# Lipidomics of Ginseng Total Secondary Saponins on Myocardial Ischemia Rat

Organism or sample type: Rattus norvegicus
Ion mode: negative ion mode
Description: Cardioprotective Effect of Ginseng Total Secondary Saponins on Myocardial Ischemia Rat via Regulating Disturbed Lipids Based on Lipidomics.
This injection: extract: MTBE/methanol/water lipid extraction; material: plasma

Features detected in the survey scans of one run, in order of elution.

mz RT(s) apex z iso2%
832.498 911 3.8e3 - -
1013.831 912 7.5e3 1 -
853.579 912 7.4e3 - -
801.503 912 5.7e3 1 -
805.478 912 5.4e3 - -
939.645 912 4.8e3 - -
1003.803 912 1.6e3 - -
941.640 912 1.2e3 - -
852.500 914 3.8e3 - -
896.772 914 3.6e3 1 -
832.597 914 2.1e3 - -
791.492 914 1.7e3 - -
815.556 914 1.3e3 - -
716.491 914 1.3e3 - -
950.676 915 3.9e3 - -
871.584 915 2.2e3 - -
847.648 915 1.7e3 - -
818.473 915 1.7e3 - -
844.565 916 4.1e3 - -
847.583 916 2.4e3 - -
860.521 916 1.8e3 - -
939.724 917 5.6e3 1 -
922.582 917 3.6e3 1 -
793.536 917 2.5e3 - -
849.664 917 2.3e3 - -
966.744 918 4.1e3 1 -
949.753 918 2.6e3 - -
610.420 918 2.4e3 - -
804.565 919 2.6e3 - -
899.736 920 5.0e3 - -
889.708 920 4.9e3 - -
916.726 921 3.5e3 - -
836.568 922 1.1e3 - -
899.583 923 2.3e3 - -
821.568 924 2.3e3 - -
843.553 924 2.3e3 - -
600.344 924 1.9e3 - -
778.562 924 1.4e3 - -
805.478 926 5.7e3 - -
779.521 926 3.5e3 - -
790.582 927 1.8e3 - -
832.497 929 2.9e3 - -
818.473 929 2.5e3 - -
857.605 929 1.4e3 - -
418.293 929 1.0e3 - -
852.580 930 1.9e3 - -
884.519 930 1.7e3 - -
801.503 931 6.5e3 - -
895.554 931 2.2e3 - -
832.613 931 8.9e2 - -
843.552 933 1.9e3 - -
791.490 933 1.3e3 - -
806.482 934 2.6e3 - -
678.501 934 1.5e3 - -
883.496 935 2.3e3 - -
602.388 935 2.0e3 - -
807.475 941 1.5e3 - -
976.837 942 5.5e3 1 -
940.648 942 2.8e3 - -
845.493 942 1.6e3 - -
828.555 943 7.6e3 1 -
600.391 944 6.5e3 1 -
627.410 944 2.2e3 - -
836.567 944 1.1e3 - -
413.279 946 1.1e3 - -
742.500 947 2.0e3 - -
832.442 947 1.3e3 - -
778.559 949 9.4e2 - -
790.584 950 1.3e3 - -
883.495 951 2.4e3 - -
843.553 951 2.0e3 - -
832.596 951 1.4e3 - -
418.293 951 1.2e3 - -
951.676 951 1.0e3 - -
792.533 952 4.5e3 - -
747.567 952 3.0e3 - -
816.533 952 2.9e3 - -
821.568 952 2.7e3 - -
886.555 952 2.4e3 - -
677.498 953 4.1e3 - -
856.598 953 2.2e3 - -
899.585 953 1.9e3 - -
901.751 954 3.6e3 1 -
725.510 954 2.9e3 - -
917.741 954 2.5e3 - -
804.565 954 1.6e3 - -
600.345 954 1.5e3 - -
891.724 955 5.5e3 - -
804.579 955 5.0e3 1 -
918.743 955 3.6e3 - -
611.377 955 2.8e3 - -
610.419 955 2.3e3 - -
748.570 955 2.1e3 - -
836.568 955 2.0e3 - -
828.581 955 1.8e3 - -
832.612 955 1.2e3 - -
716.493 955 1.1e3 - -
819.552 956 3.2e3 - -
871.553 956 1.9e3 - -
785.516 957 5.4e3 - -
820.565 957 3.7e3 - -
831.661 957 1.5e3 - -
793.536 958 2.5e3 - -
904.576 958 2.5e3 - -
912.553 958 1.1e3 - -
968.824 961 5.8e3 1 -
802.506 962 2.6e3 - -
818.473 962 2.1e3 - -
854.579 963 3.3e3 - -
853.503 964 2.0e3 - -
884.520 966 2.0e3 - -
859.462 969 2.0e3 - -
954.851 973 2.8e3 1 -
847.583 973 1.7e3 - -
885.525 973 1.2e3 - -
830.565 974 1.5e3 - -
717.477 974 1.3e3 - -
1121.926 977 3.8e3 - -
928.837 977 2.0e3 - -
413.279 977 1.6e3 - -
1004.867 978 2.8e3 1 -
1095.910 979 3.1e3 1 -
713.507 979 7.6e2 - -
968.824 980 4.8e3 1 -
995.843 980 3.9e3 - -
966.664 980 1.3e3 - -
832.443 980 1.3e3 - -
952.836 981 7.2e3 1 -
942.809 981 2.8e3 - -
791.492 981 2.1e3 - -
627.409 982 2.6e3 - -
1144.894 986 3.0e3 - -
819.552 986 2.2e3 - -
816.532 986 1.9e3 - -
782.497 987 1.7e3 - -
905.578 987 1.2e3 - -
776.479 988 3.2e3 - -
820.566 988 1.7e3 - -
886.557 989 1.9e3 - -
748.570 989 1.5e3 - -
895.553 989 1.3e3 - -
806.482 990 2.4e3 - -
873.467 990 1.1e3 - -
749.526 991 2.8e3 - -
845.568 991 2.2e3 - -
884.520 991 1.4e3 - -
830.564 993 1.9e3 - -
879.597 994 1.2e3 - -
793.536 996 1.2e3 - -
713.457 997 1.4e3 - -
942.852 999 3.9e3 - -
922.582 1000 2.1e3 - -
804.565 1000 1.6e3 - -
970.840 1002 6.7e3 1 -
956.824 1002 2.1e3 - -
611.377 1002 1.8e3 - -
997.858 1004 4.2e3 1 -
980.838 1004 3.2e3 1 -
713.455 1005 9.7e2 - -
413.279 1008 1.5e3 - -
930.853 1012 3.2e3 - -
941.640 1015 2.0e3 - -
860.697 1015 1.9e3 - -
713.460 1016 2.2e3 - -
1123.942 1019 4.9e3 1 52
601.394 1019 3.2e3 - -
947.843 1019 1.3e3 - -
779.521 1019 1.2e3 - -
998.861 1020 3.8e3 - -
610.419 1020 1.6e3 - -
994.884 1022 5.4e3 1 -
832.497 1022 1.9e3 - -
1097.926 1023 3.9e3 1 -
997.857 1024 4.0e3 - -
844.565 1024 1.9e3 - -
698.418 1024 1.7e3 - -
602.388 1029 3.6e3 - -
855.581 1031 1.7e3 - -
805.582 1031 1.6e3 - -
791.491 1032 2.0e3 - -
922.581 1032 1.8e3 - -
790.582 1036 1.6e3 - -
819.552 1037 1.5e3 - -
994.884 1040 6.2e3 1 -
713.507 1040 9.6e2 - -
713.454 1041 1.4e3 - -
816.531 1041 1.3e3 - -
820.565 1047 1.4e3 - -
805.410 1048 1.5e3 - -
942.644 1054 1.5e3 - -
717.478 1055 2.1e3 - -
806.481 1055 1.3e3 - -
878.593 1057 2.7e3 - -
816.533 1057 1.3e3 - -
805.581 1059 1.3e3 - -
855.582 1061 2.1e3 - -
958.883 1062 2.3e3 - -
610.419 1062 1.9e3 - -
1125.957 1066 3.9e3 - -
941.639 1067 1.9e3 - -
792.532 1067 1.8e3 - -
713.455 1067 1.5e3 - -
790.584 1068 1.3e3 - -
1126.960 1071 2.4e3 - -
832.497 1071 2.1e3 - -
747.567 1072 2.8e3 - -
855.582 1072 2.1e3 - -
922.583 1073 1.4e3 - -
940.648 1078 3.4e3 - -
898.582 1081 1.2e3 - -
713.456 1084 1.5e3 - -
713.439 1084 1.2e3 - -
894.549 1087 1.8e3 - -
851.566 1087 1.2e3 - -
792.532 1093 1.8e3 - -
852.501 1093 1.4e3 - -
602.388 1094 3.0e3 - -
610.419 1094 1.6e3 - -
828.571 1095 3.6e3 - -
713.457 1095 2.0e3 - -
922.581 1095 2.0e3 - -
805.410 1099 1.8e3 - -
851.565 1101 1.6e3 - -
898.579 1101 1.5e3 - -
855.582 1102 1.8e3 - -
860.695 1102 1.6e3 - -
941.639 1109 2.0e3 - -
966.665 1110 2.7e3 - -
785.516 1114 1.5e3 - -
898.581 1114 1.5e3 - -
844.564 1115 1.6e3 - -
627.410 1117 4.0e3 - -
791.491 1118 2.3e3 - -
713.458 1118 1.9e3 - -
855.583 1118 1.9e3 - -
855.661 1119 1.2e3 - -
878.593 1122 2.3e3 - -
713.458 1123 2.2e3 - -
870.550 1125 1.1e3 - -
805.410 1128 2.2e3 - -
830.562 1129 1.7e3 - -
858.680 1131 1.7e3 - -
860.696 1131 1.3e3 - -
742.501 1133 4.4e3 - -
785.516 1133 1.5e3 - -
678.501 1133 1.2e3 - -
610.420 1134 1.8e3 - -
885.551 1135 2.1e3 - -
611.377 1135 2.0e3 - -
713.442 1139 8.3e2 - -
844.566 1140 2.0e3 - -
898.581 1140 1.6e3 - -
855.661 1140 1.4e3 - -
855.583 1141 2.1e3 - -
830.563 1143 1.5e3 - -
601.394 1144 2.8e3 - -
870.549 1146 1.7e3 - -
894.549 1149 1.3e3 - -
860.697 1149 1.2e3 - -
713.455 1151 1.8e3 - -
801.502 1157 1.9e3 - -
740.476 1160 1.4e3 - -
894.548 1163 1.4e3 - -
736.480 1164 1.6e3 - -
855.582 1167 1.9e3 - -
855.661 1168 1.4e3 - -
785.516 1169 1.8e3 - -
885.552 1172 2.5e3 - -
941.640 1172 2.0e3 - -
713.457 1172 1.6e3 1 -
898.582 1174 1.3e3 - -
713.441 1176 1.3e3 - -
966.664 1178 1.7e3 - -
601.394 1180 2.4e3 - -
713.516 1180 1.2e3 - -
940.648 1181 4.0e3 - -
836.568 1183 1.4e3 - -
628.413 1183 1.4e3 - -
802.507 1191 1.1e3 - -
748.568 1192 9.3e2 - -
678.501 1193 1.8e3 - -
966.664 1196 1.5e3 - -
785.516 1197 1.9e3 - -
851.565 1197 1.6e3 - -
791.491 1199 2.1e3 - -
878.593 1201 1.8e3 - -
736.482 1204 1.9e3 - -
413.279 1204 1.5e3 - -
850.562 1205 3.5e3 - -
815.507 1205 2.8e3 - -
611.377 1207 1.8e3 - -
790.583 1207 1.1e3 - -
804.579 1210 1.8e3 - -
898.581 1211 1.6e3 - -
748.569 1212 1.2e3 - -
830.563 1215 1.6e3 - -
713.457 1216 1.2e3 - -
894.548 1217 2.1e3 - -
836.566 1217 9.7e2 - -
736.481 1220 1.4e3 - -
966.665 1222 1.8e3 - -
802.505 1222 9.4e2 - -
713.458 1226 1.6e3 - -
859.693 1231 1.9e3 - -
610.419 1238 2.1e3 - -
801.502 1240 1.7e3 - -
713.439 1240 7.5e2 - -
878.594 1242 2.0e3 - -
885.551 1244 2.2e3 - -
832.496 1244 1.0e3 - -
966.665 1246 1.8e3 - -
904.576 1247 2.7e3 - -
830.565 1247 1.8e3 - -
941.640 1248 2.5e3 - -
774.484 1249 2.5e3 - -
805.479 1251 2.1e3 - -
836.565 1251 8.9e2 - -
713.439 1254 9.0e2 - -
850.562 1260 2.4e3 - -
736.481 1260 2.0e3 - -
790.581 1260 1.7e3 - -
413.279 1265 1.5e3 - -
878.593 1267 1.9e3 - -
885.551 1267 1.5e3 - -
601.394 1268 2.0e3 - -
905.580 1268 1.6e3 - -
628.413 1269 1.1e3 - -
747.567 1270 2.3e3 - -
830.561 1274 2.4e3 - -
816.511 1275 2.0e3 - -
413.279 1277 1.7e3 - -
941.640 1279 1.9e3 - -
713.457 1280 1.5e3 - -
785.515 1281 1.3e3 - -
836.568 1285 1.4e3 - -
855.582 1286 2.1e3 - -
859.692 1289 1.6e3 - -
804.578 1291 2.4e3 - -
761.518 1293 1.9e3 - -
713.458 1293 1.9e3 - -
830.563 1293 1.7e3 - -
826.532 1293 1.4e3 - -
941.640 1298 2.2e3 - -
859.693 1298 1.8e3 - -
774.484 1299 1.9e3 - -
851.565 1299 9.0e2 - -
740.473 1301 9.5e2 - -
610.419 1304 1.4e3 - -
855.583 1309 2.3e3 - -
966.665 1309 1.2e3 - -
602.388 1312 2.2e3 - -
736.480 1319 1.9e3 - -
713.457 1320 1.6e3 - -
966.664 1322 2.0e3 - -
413.279 1322 1.6e3 - -
858.680 1328 1.6e3 - -
610.419 1331 1.6e3 - -
678.501 1336 1.6e3 - -
791.490 1341 1.8e3 - -
713.454 1341 1.5e3 - -
713.457 1344 1.9e3 - -
830.562 1345 1.6e3 - -
885.552 1348 2.2e3 - -
855.583 1351 2.3e3 - -
610.420 1351 1.1e3 - -
791.491 1354 1.9e3 - -
602.388 1354 1.8e3 - -
826.535 1355 1.3e3 - -
678.502 1357 2.0e3 - -
601.394 1360 2.4e3 - -
805.411 1362 2.8e3 - -
801.503 1363 1.7e3 - -
805.477 1368 2.0e3 - -
816.531 1368 1.4e3 - -
790.582 1369 1.9e3 - -
830.563 1369 1.9e3 - -
792.531 1369 1.2e3 - -
785.515 1371 1.8e3 - -
718.530 1372 2.6e3 - -
747.567 1372 2.1e3 - -
713.457 1373 1.9e3 - -
966.664 1374 1.8e3 - -
836.567 1377 1.9e3 - -
886.554 1379 1.3e3 - -
829.583 1380 7.5e2 - -
859.693 1383 2.0e3 - -
736.481 1384 2.0e3 - -
855.583 1384 2.0e3 - -
941.639 1385 2.0e3 - -
740.473 1395 1.1e3 - -
601.394 1397 1.8e3 - -
894.548 1397 1.5e3 - -
761.517 1402 1.8e3 - -
941.640 1406 2.3e3 - -
804.578 1407 1.6e3 - -
740.473 1408 1.3e3 - -
966.663 1410 2.2e3 - -
850.561 1412 1.6e3 - -
792.533 1413 1.4e3 - -
628.412 1419 1.1e3 - -
805.478 1425 1.7e3 - -
610.419 1429 1.4e3 - -
801.503 1433 1.3e3 - -
836.569 1434 7.4e2 - -
